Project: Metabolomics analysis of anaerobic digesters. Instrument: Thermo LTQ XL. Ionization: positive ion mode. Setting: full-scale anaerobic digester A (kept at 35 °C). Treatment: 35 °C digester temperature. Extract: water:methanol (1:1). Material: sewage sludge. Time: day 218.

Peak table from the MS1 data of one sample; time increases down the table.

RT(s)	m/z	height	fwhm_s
33	377.213	1.8e4	4
33	114.091	1.2e4	23
33	536.436	8.1e3	7
34	60.044	3.2e5	12
34	59.060	1.8e5	6
34	133.027	1.7e4	18
35	64.015	3.6e5	9
35	245.988	1.2e4	9
35	277.128	1.1e4	8
35	304.175	8.3e3	18
36	88.075	3.6e5	5
36	264.159	2.0e5	5
36	372.274	4.9e4	5
36	333.300	2.3e4	7
36	228.961	1.7e4	14
36	296.225	8.0e3	7
37	227.127	1.5e4	10
37	275.185	1.5e4	4
37	364.341	1.2e4	5
37	308.170	1.2e4	4
37	184.060	1.0e4	6
38	350.326	2.7e4	7
38	151.096	2.4e4	11
38	249.205	1.3e4	4
39	336.311	2.1e4	5
39	319.284	1.5e4	6
39	540.534	8.4e3	4
39	368.028	8.0e3	12
40	432.237	8.9e4	5
40	415.211	6.7e4	5
40	357.311	3.6e4	5
41	474.247	3.0e4	5
41	235.154	2.8e4	6
41	445.233	2.2e4	5
41	394.352	2.0e4	8
41	425.136	2.0e4	5
41	215.083	1.8e4	3
41	216.159	1.3e4	5
41	291.216	1.3e4	5
41	293.195	1.3e4	6
41	209.153	1.1e4	12
41	408.931	1.0e4	14
41	228.232	7.8e3	7
42	59.060	1.8e5	12
42	380.337	2.1e4	6
42	366.285	1.5e4	4
42	363.310	1.3e4	5
42	408.368	1.1e4	6
42	253.162	8.7e3	5
43	228.196	5.5e4	6
43	279.216	1.8e4	5
43	424.326	1.3e4	3
43	377.325	1.2e4	11
43	274.037	1.0e4	10
43	225.149	8.2e3	8
44	88.075	3.6e5	6
44	221.174	4.4e4	5
44	237.102	3.0e4	4
44	214.180	1.1e4	5
44	377.326	9.4e3	6
44	459.351	8.4e3	6
45	207.159	3.0e5	4
45	243.170	1.0e5	4
45	224.185	4.7e4	5
45	142.016	4.7e4	7
45	211.133	1.1e4	7
45	229.141	1.1e4	5
45	245.115	8.6e3	6
45	111.066	7.8e3	26
46	159.043	1.3e5	8
46	244.227	6.2e4	4
46	191.127	5.2e4	4
46	231.159	4.7e4	6
46	249.169	3.8e4	5
46	438.378	2.6e4	7
46	208.154	2.3e4	4
46	266.196	1.5e4	4
46	452.394	1.4e4	6
46	540.410	1.4e4	6
46	227.164	1.4e4	4
46	115.075	1.3e4	4
46	271.151	1.3e4	5
46	200.164	9.7e3	4
46	321.986	8.3e3	9
46	144.982	1.7e5	6
46	324.238	5.4e4	5
46	498.362	3.1e4	6
46	440.321	3.0e4	6
46	424.363	2.5e4	5
46	289.200	1.8e4	6
46	179.972	1.1e4	9
46	173.117	1.1e4	7
46	345.167	1.1e4	3
46	141.032	8.2e3	9
47	482.405	5.7e4	3
47	146.980	5.7e4	6
47	382.280	5.6e4	6
47	172.133	5.3e4	3
47	286.237	4.4e4	4
47	502.373	2.7e4	3
